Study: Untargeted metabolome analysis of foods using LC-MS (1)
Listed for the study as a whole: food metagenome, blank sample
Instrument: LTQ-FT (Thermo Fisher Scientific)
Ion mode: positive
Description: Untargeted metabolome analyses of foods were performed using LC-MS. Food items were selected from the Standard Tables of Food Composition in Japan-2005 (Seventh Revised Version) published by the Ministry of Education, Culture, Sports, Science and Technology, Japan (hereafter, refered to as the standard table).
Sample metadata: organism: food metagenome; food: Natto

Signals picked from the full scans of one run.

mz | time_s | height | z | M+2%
462.181 | 699 | 5.8e5 | - | -
577.206 | 699 | 5.5e5 | - | -
248.124 | 699 | 5.1e5 | - | -
446.186 | 699 | 4.8e5 | - | -
588.301 | 699 | 3.3e5 | - | -
709.247 | 699 | 2.9e5 | - | -
695.270 | 699 | 2.8e5 | - | -
814.278 | 699 | 2.7e5 | - | -
324.166 | 699 | 1.4e5 | - | -
764.365 | 703 | 8.3e5 | 1 | -
591.223 | 703 | 6.8e5 | - | -
422.250 | 703 | 3.1e5 | - | -
532.235 | 703 | 2.6e5 | - | -
374.165 | 703 | 2.5e5 | - | -
546.213 | 703 | 2.2e5 | - | -
218.113 | 707 | 1.0e6 | - | -
742.419 | 707 | 9.8e5 | 1 | -
503.208 | 707 | 7.3e5 | - | -
371.713 | 707 | 7.3e5 | 2 | -
269.160 | 707 | 6.2e5 | - | -
361.207 | 707 | 5.9e5 | - | -
432.243 | 707 | 4.5e5 | - | -
605.242 | 707 | 3.0e5 | - | -
477.301 | 707 | 2.8e5 | - | -
618.234 | 707 | 2.3e5 | - | -
535.308 | 707 | 1.8e5 | - | -
575.228 | 711 | 7.3e5 | 1 | -
161.092 | 711 | 5.2e5 | - | -
517.224 | 711 | 5.1e5 | - | -
249.108 | 711 | 5.0e5 | - | -
381.187 | 711 | 3.6e5 | - | -
646.276 | 711 | 3.6e5 | - | -
562.213 | 711 | 1.9e5 | - | -
612.645 | 711 | 1.9e5 | - | -
278.134 | 711 | 1.5e5 | - | -
274.187 | 715 | 1.2e6 | - | -
545.303 | 715 | 9.0e5 | - | -
512.245 | 715 | 7.5e5 | - | -
257.652 | 715 | 6.7e5 | - | -
333.140 | 715 | 5.7e5 | - | -
